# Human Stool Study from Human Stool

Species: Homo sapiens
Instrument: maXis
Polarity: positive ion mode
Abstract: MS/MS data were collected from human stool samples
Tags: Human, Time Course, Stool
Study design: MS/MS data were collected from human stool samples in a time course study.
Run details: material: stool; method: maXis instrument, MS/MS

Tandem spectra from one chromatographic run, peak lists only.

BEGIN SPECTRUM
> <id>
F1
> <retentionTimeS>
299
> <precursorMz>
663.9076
#M/Z  int %
111.0474  15
126.0939  15
133.0879  100
137.0616  12
151.0992  12
155.0719  22
157.0875  12
166.0894  13
168.1036  15
175.0953  18
177.1159  46
180.1033  47
195.1230  12
243.1252  15
257.1692  11
261.1318  52
283.1767  18
287.1528  30
305.1602  40
308.1177  12
327.2070  12
331.1804  20
349.1883  49
371.2323  12
393.2138  47
437.2446  62
438.2250  12
438.2500  18
466.2408  32
467.2451  11
481.2695  44
482.2700  15
525.2968  38
569.3259  29
613.3511  20
635.3195  19
END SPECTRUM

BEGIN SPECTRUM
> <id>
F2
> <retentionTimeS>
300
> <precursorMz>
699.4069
#M/Z  int %
99.0470  11
111.0449  19
131.0692  12
133.0876  87
137.0613  19
151.0993  9
155.0707  14
166.0915  10
173.0829  9
175.0996  13
177.1134  38
178.1172  10
180.1044  22
199.0980  16
217.1079  14
239.1522  9
243.1237  17
261.1342  10
287.1495  14
305.1616  11
327.2048  11
331.1817  18
349.1881  23
375.2052  15
393.2139  20
394.2180  8
419.2373  8
437.2421  19
463.2570  9
481.2695  18
525.2978  15
569.3156  8
696.3804  100
696.8798  72
697.3813  48
697.8820  19
END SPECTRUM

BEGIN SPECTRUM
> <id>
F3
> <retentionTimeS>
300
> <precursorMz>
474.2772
#M/Z  int %
136.0884  16
168.1033  5
170.0941  7
180.1035  12
182.0948  100
183.0977  8
345.1845  7
346.1888  14
471.2745  7
474.2775  13
END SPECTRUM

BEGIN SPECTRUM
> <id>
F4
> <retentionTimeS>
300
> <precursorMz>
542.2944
#M/Z  int %
101.0622  2
108.0832  2
120.0818  1
136.0751  1
148.0807  2
150.0559  5
150.0936  3
151.0629  2
166.0881  4
167.0943  2
168.1037  9
169.1061  2
180.1026  6
185.1310  1
240.1098  1
250.1128  2
251.1200  4
257.1323  6
258.1353  2
275.1801  4
293.1884  2
299.1443  2
300.1412  1
303.1742  1
317.1543  13
318.1592  3
364.2047  3
375.1283  1
382.2173  8
383.2216  3
401.1760  2
417.2090  2
442.2387  7
443.2379  2
540.2840  2
542.2938  100
END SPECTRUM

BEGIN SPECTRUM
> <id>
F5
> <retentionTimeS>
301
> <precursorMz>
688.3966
#M/Z  int %
111.0454  16
133.0875  100
137.0618  14
144.0784  13
155.0711  24
166.0900  14
173.0800  13
175.0968  11
177.1145  44
180.1048  26
195.1271  11
199.1000  15
217.1077  24
218.1114  15
239.1518  10
243.1237  29
261.1333  40
287.1517  22
305.1610  48
327.2058  13
331.1778  14
349.1883  48
393.2145  44
415.2025  11
419.2332  11
437.2425  44
438.2442  16
463.2621  14
481.2681  53
507.2863  13
521.2619  12
525.2950  52
526.2994  12
547.2844  12
569.3242  21
613.3444  15
END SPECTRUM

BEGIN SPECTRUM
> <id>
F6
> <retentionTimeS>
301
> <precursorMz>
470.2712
#M/Z  int %
126.0922  6
156.0788  6
166.0879  18
178.0872  4
180.1044  9
182.0940  6
285.1625  7
344.1780  19
345.1852  100
346.1885  25
470.2717  37
END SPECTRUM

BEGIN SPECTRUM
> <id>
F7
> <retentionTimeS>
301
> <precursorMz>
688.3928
#M/Z  int %
111.0455  12
113.0604  10
133.0865  100
137.0603  21
144.0780  10
155.0715  18
166.0904  11
173.0784  15
175.0988  8
177.1132  31
180.1026  34
199.0969  11
217.1068  26
221.1390  9
239.1519  13
243.1250  19
261.1316  32
287.1511  18
305.1585  39
331.1769  14
347.1640  8
349.1863  49
375.2008  10
393.2137  44
394.2164  8
437.2372  60
438.2458  11
481.2672  70
482.2741  12
503.2518  13
505.2685  8
525.2921  57
526.2949  12
569.3211  18
570.3199  9
613.3456  10
END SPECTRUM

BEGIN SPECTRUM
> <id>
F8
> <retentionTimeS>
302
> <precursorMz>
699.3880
#M/Z  int %
99.0446  1
111.0459  3
121.0682  2
131.0715  3
133.0874  17
137.0609  3
155.0703  3
166.0909  2
175.0947  2
177.1130  7
180.1023  5
199.0969  2
217.1077  3
229.1541  2
243.1230  2
261.1338  6
287.1519  3
305.1580  4
331.1778  2
349.1873  7
375.2031  2
393.2127  5
437.2368  7
438.2395  2
463.2516  2
481.2644  7
482.2692  3
525.2914  5
569.3196  4
570.3249  2
614.3464  2
696.3771  21
696.8781  15
697.3766  10
697.8792  4
699.3840  100
END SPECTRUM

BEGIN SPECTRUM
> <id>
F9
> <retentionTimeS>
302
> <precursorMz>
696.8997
#M/Z  int %
111.0453  12
120.0788  11
131.0713  10
133.0866  100
134.0887  10
136.0757  9
137.0611  14
155.0703  23
166.0894  9
175.0984  18
177.1130  45
180.1021  14
199.1007  16
217.1043  18
221.1381  10
239.1518  12
243.1227  10
261.1314  25
262.1355  12
283.1738  9
287.1476  20
305.1572  35
327.2004  9
331.1786  15
332.1645  8
349.1881  27
375.2056  11
393.2114  21
394.2114  8
437.2364  41
438.2390  11
463.2523  11
481.2640  34
482.2672  12
525.2900  32
569.3177  27
END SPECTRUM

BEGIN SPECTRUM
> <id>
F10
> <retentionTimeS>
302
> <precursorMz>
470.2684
#M/Z  int %
110.0744  8
120.0813  13
121.0860  4
126.0924  7
133.0867  6
156.0759  11
166.0873  15
167.0899  5
173.1277  5
177.1051  8
178.0890  6
180.1021  26
180.1365  4
182.0935  12
226.0831  5
226.1208  8
227.1083  5
229.1551  12
271.1427  6
283.1396  5
285.1602  9
286.1610  5
302.1449  5
303.1711  11
327.1756  5
343.1631  6
344.1759  50
345.1812  100
346.1284  13
346.1855  26
347.1346  7
355.1664  4
409.1838  6
468.2500  5
468.2973  7
470.2683  43
END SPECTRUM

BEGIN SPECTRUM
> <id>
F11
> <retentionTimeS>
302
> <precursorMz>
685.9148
#M/Z  int %
131.0703  16
133.0866  100
137.0617  18
144.0766  11
155.0707  34
166.0901  11
175.1004  17
177.1121  58
180.1017  31
195.1233  18
199.0973  21
200.1397  14
217.1084  19
221.1402  13
228.1356  12
239.1491  21
243.1247  10
261.1313  26
283.1778  12
287.1497  21
305.1578  36
327.2062  11
331.1790  16
349.1855  51
375.2062  14
393.2128  42
394.2095  12
419.2310  17
437.2379  44
438.2409  16
481.2664  63
482.2717  13
507.2868  10
525.2902  36
569.3137  22
613.3474  12
END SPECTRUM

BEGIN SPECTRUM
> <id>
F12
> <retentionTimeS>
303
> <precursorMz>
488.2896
#M/Z  int %
110.0720  6
178.0980  28
179.1005  4
184.1087  6
196.1089  100
197.1110  11
488.2909  17
END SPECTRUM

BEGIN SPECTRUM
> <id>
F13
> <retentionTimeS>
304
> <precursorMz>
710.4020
#M/Z  int %
95.0509  9
99.0433  10
111.0446  16
131.0697  11
133.0864  100
134.0898  13
144.0773  11
155.0713  11
168.1029  9
173.0789  10
175.0950  11
177.1126  45
178.1152  10
180.1015  17
199.0952  14
217.1039  21
239.1474  9
261.1300  37
287.1506  23
303.1727  12
305.1569  32
321.1842  9
331.1736  15
349.1849  28
375.2018  16
393.2110  43
419.2361  10
437.2393  40
438.2423  14
481.2629  43
482.2692  11
525.2900  45
547.2762  9
569.3156  20
591.2996  9
613.3487  9
END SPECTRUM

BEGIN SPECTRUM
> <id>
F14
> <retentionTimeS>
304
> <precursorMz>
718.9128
#M/Z  int %
111.0435  24
120.0821  10
133.0863  100
137.0611  12
144.0766  13
155.0715  20
166.0877  12
175.0984  11
177.1125  49
180.1035  19
195.1208  11
199.0961  14
217.1034  17
221.1387  20
229.1593  10
239.1495  14
243.1227  26
261.1338  25
265.1589  10
283.1757  13
287.1515  12
305.1597  37
327.2017  11
331.1750  15
344.1392  10
349.1840  25
371.2267  11
375.1991  14
393.2118  24
437.2342  44
481.2622  40
482.2698  10
525.2879  24
526.2933  10
569.3106  18
613.3416  11
END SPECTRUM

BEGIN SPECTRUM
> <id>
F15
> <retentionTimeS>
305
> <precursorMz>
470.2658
#M/Z  int %
126.0914  6
166.0858  9
180.1012  6
285.1592  4
344.1718  7
345.1816  100
346.1842  23
470.2657  55
END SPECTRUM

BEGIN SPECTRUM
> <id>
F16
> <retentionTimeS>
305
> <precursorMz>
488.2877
#M/Z  int %
110.0712  8
168.1014  5
178.0971  26
180.1008  11
184.1071  5
196.1076  100
197.1094  13
488.2873  17
END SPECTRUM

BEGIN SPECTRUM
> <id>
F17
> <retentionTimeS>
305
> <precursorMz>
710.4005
#M/Z  int %
111.0435  14
131.0697  17
133.0863  100
134.0881  20
137.0584  28
144.0773  12
155.0710  26
166.0876  13
173.0793  15
177.1118  57
180.1007  34
199.0948  16
217.1044  25
221.1040  13
221.1409  12
243.1244  27
261.1293  41
283.1752  13
287.1443  23
293.1823  15
303.1715  15
305.1562  28
306.1588  13
331.1740  26
349.1825  42
375.2021  13
393.2090  60
437.2359  81
438.2385  21
481.2615  66
525.2869  52
526.2923  25
569.3160  50
570.3206  16
573.2751  13
613.3381  17
END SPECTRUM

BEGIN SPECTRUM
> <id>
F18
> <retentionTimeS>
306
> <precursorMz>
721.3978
#M/Z  int %
95.0475  3
111.0440  5
113.0607  3
131.0703  5
133.0853  32
134.0878  3
137.0588  6
144.0766  5
155.0704  5
166.0876  3
175.0966  4
177.1114  19
180.1011  9
195.1214  4
199.0957  6
221.1371  5
241.1072  3
243.1203  7
261.1296  4
283.1731  6
287.1496  4
305.1562  5
331.1728  4
349.1830  6
375.1999  5
393.2090  5
419.2267  3
437.2378  7
481.2629  8
525.2849  5
569.3159  6
718.3842  20
718.8863  11
719.3918  7
719.8860  4
721.3898  100
END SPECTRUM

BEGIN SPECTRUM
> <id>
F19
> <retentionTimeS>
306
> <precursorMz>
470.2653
#M/Z  int %
126.0918  6
166.0857  11
180.1009  9
285.1595  5
344.1720  7
345.1808  100
346.1831  23
347.1854  4
470.2643  41
END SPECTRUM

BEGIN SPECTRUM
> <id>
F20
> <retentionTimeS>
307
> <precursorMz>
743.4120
#M/Z  int %
125.0600  2
131.0684  2
133.0862  19
134.0878  2
137.0591  4
155.0710  2
166.0855  2
175.0937  2
177.1121  8
180.1003  3
217.1037  2
221.1366  2
243.1216  2
257.1257  2
261.1286  4
287.1459  3
305.1567  4
331.1698  2
349.1808  5
350.1912  2
393.2098  7
419.2269  2
437.2329  4
438.2372  3
481.2622  5
482.2657  2
525.2839  5
526.2938  2
551.3030  2
569.3139  4
613.3342  2
740.3954  18
740.8978  19
741.4026  9
741.8991  3
743.4055  100
END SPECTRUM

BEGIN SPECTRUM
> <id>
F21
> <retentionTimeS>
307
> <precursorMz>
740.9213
#M/Z  int %
113.0614  11
129.0546  13
133.0853  100
134.0877  13
137.0564  19
144.0773  12
155.0668  25
173.0771  15
175.0972  18
177.1115  80
180.1004  32
217.1054  16
221.1373  18
243.1207  13
244.1376  12
261.1297  27
285.1220  15
287.1466  25
305.1575  27
331.1747  15
349.1814  36
350.1831  18
371.2258  25
375.1981  13
393.2082  36
394.2100  17
437.2334  35
463.2524  11
481.2621  44
482.2662  12
503.3055  11
525.2914  43
526.2929  16
569.3165  32
570.3191  12
613.3398  22
END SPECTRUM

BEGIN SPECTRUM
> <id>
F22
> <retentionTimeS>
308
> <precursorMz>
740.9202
#M/Z  int %
99.0440  8
111.0428  9
113.0583  10
120.0783  9
131.0702  8
133.0850  100
134.0887  8
137.0584  13
144.0780  10
155.0692  28
168.0992  11
175.0936  15
177.1107  61
180.1005  23
195.1219  14
199.0953  12
217.1038  8
221.1387  11
239.1455  7
243.1215  14
261.1300  9
283.1745  11
287.1475  14
293.1826  9
305.1528  21
327.2018  9
331.1733  12
349.1844  16
393.2077  32
419.2278  11
437.2341  23
481.2606  33
525.2872  25
569.3148  18
570.3121  10
613.3354  13
END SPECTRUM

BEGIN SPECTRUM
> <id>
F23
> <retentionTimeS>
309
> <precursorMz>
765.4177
#M/Z  int %
99.0431  1
111.0429  2
129.1017  1
130.0467  2
133.0852  12
134.0878  1
137.0584  2
144.0775  2
155.0680  4
166.0875  1
175.0931  2
177.1108  7
180.1017  4
217.0998  2
243.1183  1
245.1324  2
261.1278  2
287.1436  3
305.1555  4
329.1630  1
349.1790  3
375.1976  2
393.2068  3
437.2358  5
438.2351  2
463.2403  2
481.2573  7
525.2816  6
526.2955  3
569.3104  3
613.3358  2
762.4029  17
762.9070  15
763.4084  9
763.9047  4
765.4141  100
END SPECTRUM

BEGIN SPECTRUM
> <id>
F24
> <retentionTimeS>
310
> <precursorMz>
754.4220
#M/Z  int %
111.0430  14
113.0587  8
131.0705  11
133.0848  100
137.0573  14
144.0756  10
155.0695  11
166.0872  9
168.0993  8
177.1104  45
180.1004  21
195.1186  8
199.0934  21
217.1044  12
221.1362  12
239.1479  8
243.1194  14
261.1290  9
283.1747  11
287.1435  24
305.1545  30
306.1549  7
331.1748  8
349.1829  17
350.1812  7
375.2032  8
393.2056  29
419.2223  8
437.2346  27
438.2367  9
481.2608  31
525.2844  28
569.3102  19
570.3160  8
613.3405  13
754.4146  11
END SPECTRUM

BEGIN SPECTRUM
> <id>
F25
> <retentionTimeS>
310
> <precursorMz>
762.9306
#M/Z  int %
131.0669  19
133.0846  100
134.0895  13
155.0688  31
173.0778  20
175.0943  11
177.1117  85
180.1004  34
199.0951  18
217.1026  28
219.1213  13
221.1339  18
243.1188  18
261.1299  25
283.1745  20
287.1457  16
305.1561  26
327.2019  11
349.1832  26
375.1974  14
393.2097  39
415.2473  11
437.2337  56
438.2378  16
459.2771  11
481.2624  53
482.2595  12
525.2850  51
526.2797  15
551.3080  15
569.3104  23
570.3085  13
613.3345  21
614.3396  13
741.3947  11
754.4501  14
END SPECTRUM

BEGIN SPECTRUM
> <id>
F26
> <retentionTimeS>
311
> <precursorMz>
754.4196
#M/Z  int %
111.0443  10
113.0609  11
120.0816  12
133.0852  100
137.0589  14
144.0753  11
155.0703  14
166.0866  15
168.1010  13
175.0948  11
177.1094  33
180.1012  35
188.0986  10
217.1020  14
239.1424  9
261.1281  16
287.1446  13
293.1810  10
305.1546  34
309.1820  9
331.1699  12
349.1814  31
375.1934  12
393.2055  38
394.2166  10
415.2171  10
437.2294  39
481.2550  46
482.2562  12
525.2811  52
569.3134  30
570.3143  13
613.3429  15
614.3347  9
701.3946  9
745.4017  9
END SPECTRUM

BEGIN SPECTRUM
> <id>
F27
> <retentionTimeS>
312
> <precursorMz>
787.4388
#M/Z  int %
133.0847  100
134.0882  12
137.0591  11
155.0675  29
173.0813  12
175.0956  14
177.1101  54
180.1006  24
181.1099  11
199.0935  10
221.1308  10
243.1207  10
261.1263  30
265.1632  10
287.1439  13
293.1869  9
305.1554  26
306.1623  10
331.1644  11
345.1934  10
349.1791  12
371.2241  18
375.1931  12
393.2051  22
419.2161  11
437.2304  28
438.2436  12
481.2568  20
525.2844  19
526.2859  11
569.3144  22
613.3301  11
784.4127  48
784.9198  66
785.4124  41
785.9211  19
END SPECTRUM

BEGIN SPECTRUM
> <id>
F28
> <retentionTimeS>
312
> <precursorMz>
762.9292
#M/Z  int %
95.0493  7
111.0428  7
113.0568  6
131.0682  11
133.0848  100
137.0585  10
155.0675  26
168.0988  6
175.0938  10
177.1099  39
178.1159  6
180.0992  19
199.0916  12
210.1084  6
221.1324  9
239.1453  9
243.1183  12
261.1280  8
269.1348  7
283.1707  11
287.1468  6
289.1574  7
305.1610  6
327.1977  9
331.1694  11
349.1759  7
371.2209  7
375.1974  7
393.2060  12
419.2261  8
437.2368  11
481.2533  12
525.2845  23
569.3101  13
613.3340  7
657.3620  6
END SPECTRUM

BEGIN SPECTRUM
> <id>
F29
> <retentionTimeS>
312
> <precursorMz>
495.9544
#M/Z  int %
104.1063  16
111.0404  15
120.0821  36
122.0952  15
124.0780  15
126.0896  19
130.0623  15
133.0847  44
137.0574  31
139.1193  14
149.0589  16
155.0713  22
156.0721  28
161.0717  16
164.0725  16
168.0997  32
173.0773  16
177.1101  32
180.0999  100
181.1029  28
183.1078  15
183.1457  15
184.0710  85
206.0819  22
211.1458  15
213.1200  15
239.1726  23
243.1171  25
251.1738  28
260.0976  16
309.1134  16
352.1768  21
358.1759  15
392.1069  15
475.3542  19
494.2966  16
END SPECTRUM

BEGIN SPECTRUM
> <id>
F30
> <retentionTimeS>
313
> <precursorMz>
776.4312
#M/Z  int %
111.0429  21
120.0781  12
131.0696  10
133.0845  100
137.0600  15
144.0739  10
155.0669  10
166.0836  12
175.0906  10
177.1097  55
180.0988  22
188.1027  9
199.0944  13
217.0997  11
221.1350  20
243.1169  15
261.1274  12
283.1695  11
287.1387  14
299.1354  9
305.1534  19
327.1960  10
331.1682  10
349.1806  25
375.1948  16
393.2038  29
394.2104  12
419.2220  12
437.2305  32
481.2561  41
482.2583  11
525.2817  34
526.2877  11
569.3096  21
613.3337  16
741.4001  10
END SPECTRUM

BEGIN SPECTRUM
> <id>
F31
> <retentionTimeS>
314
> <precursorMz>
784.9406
#M/Z  int %
113.0565  21
126.0869  11
131.0667  13
133.0842  100
135.0760  13
137.0590  14
155.0676  24
157.0849  15
168.0984  12
175.0949  14
177.1094  61
180.0994  27
182.1187  11
199.0930  15
206.1112  13
239.1424  11
261.1259  14
287.1436  11
305.1536  19
331.1735  11
349.1814  26
393.2049  20
419.2229  15
420.2191  13
432.2655  18
433.2715  11
437.2268  25
459.2761  15
463.2546  15
481.2536  20
482.2566  14
525.2806  30
526.2796  15
569.3073  24
613.3419  23
657.3564  13
END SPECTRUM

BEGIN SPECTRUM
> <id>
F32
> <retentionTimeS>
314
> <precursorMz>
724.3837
#M/Z  int %
133.0856  3
180.0992  6
307.1256  6
470.2600  3
474.2179  38
475.2213  8
599.3013  68
600.3066  24
601.3051  6
721.3782  4
724.3834  100
END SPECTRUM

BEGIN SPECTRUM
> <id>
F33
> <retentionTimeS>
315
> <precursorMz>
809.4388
#M/Z  int %
120.0786  3
133.0848  12
155.0681  4
173.0771  3
175.0968  2
177.1091  9
180.0990  12
181.1001  3
247.1420  3
261.1280  4
265.1598  3
293.1843  3
295.1439  2
303.1625  2
305.1548  3
349.1786  4
393.2065  6
419.2216  2
420.2250  6
421.2279  3
437.2334  5
438.2197  2
463.2475  3
468.2433  2
481.2544  7
525.2797  5
569.3043  4
570.3156  3
613.3322  5
657.3554  3
658.3681  2
806.4302  10
806.9237  11
807.4308  6
807.9326  4
809.4344  100
END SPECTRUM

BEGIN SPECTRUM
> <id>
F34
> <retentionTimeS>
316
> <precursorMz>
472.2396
#M/Z  int %
168.0628  7
180.1002  100
181.1027  12
303.1667  19
347.1569  18
END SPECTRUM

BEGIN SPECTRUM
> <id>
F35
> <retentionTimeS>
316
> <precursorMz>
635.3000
#M/Z  int %
343.1247  27
344.1280  7
344.1689  6
510.2180  100
511.2214  31
512.2238  9
635.3009  29
END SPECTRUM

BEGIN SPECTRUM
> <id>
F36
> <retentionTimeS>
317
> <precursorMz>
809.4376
#M/Z  int %
111.0418  7
113.0566  6
131.0659  8
133.0839  37
134.0898  8
137.0599  7
155.0655  10
157.0834  5
166.0837  5
175.0938  6
177.1099  22
180.0984  11
203.0988  11
219.1455  7
221.1316  7
248.1412  7
265.1539  6
287.1409  5
291.1671  5
300.1517  17
327.1931  7
331.1697  7
348.1624  5
349.1790  6
397.2101  8
419.2187  5
437.2326  8
463.2552  8
481.2520  6
503.2519  5
525.2825  7
569.3103  6
806.4299  10
806.9347  9
807.4279  6
809.4337  100
END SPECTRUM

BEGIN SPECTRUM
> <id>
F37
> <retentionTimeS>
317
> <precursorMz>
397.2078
#M/Z  int %
106.0621  7
107.0478  22
108.0521  8
124.0780  7
126.0902  5
136.0755  6
138.0915  6
148.0730  18
152.0700  8
166.0837  100
167.0867  11
172.1074  6
173.0708  5
180.0988  8
190.0842  9
198.0899  7
199.0932  8
200.1037  6
212.1044  6
216.0990  7
225.1225  6
231.1464  30
243.1073  5
258.1062  15
270.1667  6
272.1252  35
273.1303  7
273.1562  10
278.1138  5
279.1219  6
291.1671  15
292.1693  6
295.1266  5
351.1681  9
351.2649  5
395.1962  6
END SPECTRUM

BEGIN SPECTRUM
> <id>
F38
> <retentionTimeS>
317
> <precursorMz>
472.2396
#M/Z  int %
124.0743  5
168.0631  6
168.0990  7
180.0999  100
181.1026  10
303.1664  15
345.1770  4
347.1560  16
END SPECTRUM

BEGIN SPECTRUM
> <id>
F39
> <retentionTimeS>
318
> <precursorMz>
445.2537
#M/Z  int %
107.0849  4
121.0999  5
128.0699  10
131.0827  5
132.0750  29
133.1026  5
140.1060  4
149.1310  6
156.0999  5
160.0936  10
161.1333  5
166.0836  6
168.1029  11
173.1303  5
177.1611  7
180.1005  12
185.1266  5
189.0898  4
201.1264  4
242.1215  5
255.2086  7
257.1849  5
260.1783  5
262.1044  4
266.1664  4
283.1644  5
286.1044  5
322.1275  6
325.1738  8
368.2789  5
412.3110  5
428.3060  5
430.3261  100
430.4153  4
431.3329  7
END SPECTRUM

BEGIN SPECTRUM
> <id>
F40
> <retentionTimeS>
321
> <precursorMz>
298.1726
#M/Z  int %
108.0795  11
122.0941  9
124.0745  23
126.0904  38
132.0780  9
134.0569  6
134.0940  12
136.0733  12
148.0728  18
152.0679  35
160.0729  19
164.0678  11
166.0834  90
167.0874  13
178.0827  34
180.0979  38
181.1023  7
197.1023  8
198.1111  16
199.1185  9
211.1188  41
212.1271  45
213.1342  38
214.1385  7
225.1349  38
226.1412  31
227.1487  15
269.1234  10
270.1315  20
271.1403  33
272.1451  32
273.1517  12
283.1392  8
284.1443  9
285.1549  100
286.1575  21
END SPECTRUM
